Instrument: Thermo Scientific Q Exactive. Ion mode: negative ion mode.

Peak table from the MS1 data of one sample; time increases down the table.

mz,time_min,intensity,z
180.926,3.77,4.8e4,-
151.040,3.78,1.8e5,-
140.964,3.78,8.5e4,-
183.984,3.78,6.5e4,-
74.962,3.78,5.2e4,-
294.179,3.78,5.2e4,-
91.030,3.78,5.0e4,-
96.962,3.79,7.6e4,-
265.148,3.79,5.9e4,-
207.945,3.79,5.5e4,-
116.025,3.79,5.1e4,-
103.957,3.80,1.1e5,-
141.071,3.80,9.1e4,-
127.040,3.80,8.1e4,-
212.090,3.81,4.9e5,1
216.877,3.81,5.1e4,-
101.981,3.81,1.2e5,-
269.248,3.81,1.1e5,-
253.144,3.81,1.1e5,-
239.129,3.81,1.0e5,-
191.108,3.81,8.9e4,-
308.045,3.81,8.5e4,-
158.090,3.81,6.6e4,-
170.080,3.81,6.5e4,-
299.201,3.81,6.2e4,-
181.009,3.82,1.1e5,-
281.248,3.82,1.1e5,-
297.243,3.82,9.2e4,-
149.047,3.82,9.0e4,-
252.930,3.82,4.9e4,-
199.038,3.82,4.9e4,-
302.099,3.82,4.7e4,-
145.971,3.83,5.8e4,-
249.149,3.83,4.7e4,-
145.087,3.84,7.3e4,-
186.958,3.84,5.2e4,-
134.025,3.84,4.9e4,-
132.091,3.85,3.3e5,-
131.084,3.85,3.0e5,-
214.880,3.85,1.5e5,-
118.041,3.85,1.2e5,-
147.023,3.85,6.5e4,-
215.092,3.85,5.6e4,-
303.029,3.85,5.2e4,-
149.944,3.86,1.7e5,-
223.020,3.86,1.3e5,-
130.070,3.86,8.7e4,-
305.172,3.86,7.2e4,-
226.075,3.86,6.9e4,-
99.045,3.86,5.9e4,-
149.024,3.86,4.8e4,-
173.004,3.86,4.8e4,-
146.908,3.87,1.6e5,-
132.094,3.87,1.5e5,-
163.076,3.87,6.5e4,-
130.072,3.88,5.7e4,-
98.949,3.89,2.4e5,-
118.994,3.89,1.8e5,-
231.943,3.89,1.3e5,-
259.130,3.89,4.8e4,-
151.026,3.90,3.6e5,-
128.072,3.90,2.9e5,-
106.041,3.90,2.8e5,-
148.970,3.90,1.1e5,-
214.022,3.90,1.1e5,-
235.181,3.90,8.2e4,-
147.963,3.90,6.5e4,-
106.025,3.90,6.1e4,-
120.017,3.90,4.7e4,-
149.047,3.91,3.9e5,1
131.071,3.91,2.9e5,-
269.212,3.91,9.5e4,-
161.065,3.91,6.5e4,-
230.047,3.92,1.7e5,-
160.935,3.92,6.6e4,-
223.057,3.93,7.7e4,-
85.004,3.93,6.5e4,-
162.940,3.93,5.0e4,-
233.021,3.94,1.1e5,-
206.002,3.94,9.1e4,-
140.964,3.94,7.3e4,-
339.200,3.94,5.4e4,-
158.939,3.95,1.1e5,-
105.955,3.95,8.6e4,-
273.145,3.95,5.9e4,-
86.025,3.95,5.9e4,-
188.036,3.95,5.8e4,-
93.046,3.95,5.1e4,-
130.040,3.96,3.5e5,-
119.077,3.96,1.9e5,-
152.996,3.96,1.4e5,-
185.082,3.96,1.2e5,-
234.158,3.96,4.9e4,-
137.035,3.97,1.7e5,-
278.099,3.97,1.4e5,-
213.013,3.97,1.1e5,-
243.160,3.97,5.1e4,-
170.082,3.97,4.8e4,-
142.051,3.97,4.8e4,-
215.103,3.98,4.2e5,1
322.069,3.98,2.0e5,-
235.953,3.98,1.2e5,-
133.050,3.98,9.6e4,-
201.088,3.98,7.4e4,-
139.015,3.98,7.1e4,-
174.986,3.98,6.5e4,-
269.139,3.98,6.3e4,-
278.000,3.98,6.0e4,-
150.017,3.98,5.9e4,-
163.061,3.98,5.9e4,-
129.031,3.98,5.2e4,-
191.031,3.99,3.6e5,-
74.024,3.99,2.8e5,-
384.088,3.99,1.8e5,-
275.032,3.99,1.2e5,-
418.000,3.99,6.4e4,-
149.043,3.99,6.1e4,-
100.040,3.99,5.6e4,-
229.144,3.99,5.0e4,-
362.106,4.00,3.4e5,1
286.141,4.00,1.4e5,-
175.061,4.00,1.2e5,-
223.064,4.00,1.1e5,-
215.067,4.00,1.1e5,-
474.095,4.00,1.0e5,-
344.098,4.00,1.0e5,-
181.029,4.00,9.6e4,-
229.083,4.00,8.3e4,-
201.077,4.00,7.8e4,-
215.129,4.00,7.0e4,-
207.026,4.00,6.9e4,-
180.981,4.00,6.9e4,-
396.018,4.00,6.4e4,-
268.997,4.00,5.9e4,-
685.200,4.00,5.7e4,-
227.092,4.00,4.9e4,-
204.088,4.00,4.9e4,-
350.109,4.01,2.9e5,1
126.020,4.01,2.7e5,-
175.025,4.01,2.1e5,-
259.119,4.01,8.3e4,-
139.051,4.01,5.4e4,-
230.114,4.01,4.9e4,-
209.041,4.01,4.9e4,-
336.996,4.02,6.5e4,-
313.086,4.02,5.3e4,-
181.014,4.03,3.2e5,-
185.022,4.03,2.9e5,-
173.082,4.03,1.5e5,-
129.033,4.03,9.8e4,-
191.020,4.03,9.6e4,-
260.023,4.03,6.2e4,-
125.072,4.03,5.2e4,-
231.087,4.03,5.2e4,-
99.006,4.04,2.1e5,-
125.004,4.04,1.4e5,-
196.061,4.04,6.0e4,-
199.037,4.05,3.1e5,-
182.046,4.05,8.6e4,-
194.960,4.05,8.6e4,-
687.132,4.05,8.1e4,-
145.062,4.05,7.6e4,-
215.056,4.05,5.9e4,-
105.019,4.06,3.8e5,-
287.034,4.06,1.5e5,-
262.002,4.06,1.4e5,-
112.041,4.06,1.3e5,-
141.020,4.06,1.2e5,-
698.123,4.06,9.4e4,-
203.067,4.06,5.5e4,-
436.969,4.06,5.4e4,-
132.030,4.06,4.9e4,-
675.095,4.07,3.9e5,1
125.007,4.07,3.4e5,-
499.051,4.07,1.5e5,-
179.035,4.07,1.1e5,-
221.066,4.07,1.0e5,-
299.092,4.07,7.0e4,-
342.083,4.07,5.5e4,-
462.059,4.08,4.3e5,1
250.068,4.08,4.2e5,1
294.094,4.08,2.2e5,-
135.030,4.08,2.1e5,-
325.184,4.08,1.6e5,1
485.086,4.08,1.4e5,-
177.040,4.08,9.5e4,-
587.073,4.08,9.3e4,-
189.077,4.08,7.7e4,-
168.981,4.08,7.2e4,-
150.023,4.08,6.0e4,-
196.073,4.08,5.7e4,-
312.087,4.08,5.1e4,-
374.036,4.08,4.9e4,-
79.957,4.09,4.7e5,-
527.133,4.09,2.5e5,1
149.045,4.09,8.8e4,-
521.033,4.09,7.7e4,-
261.028,4.09,7.5e4,-
106.981,4.09,6.6e4,-
624.065,4.09,6.0e4,-
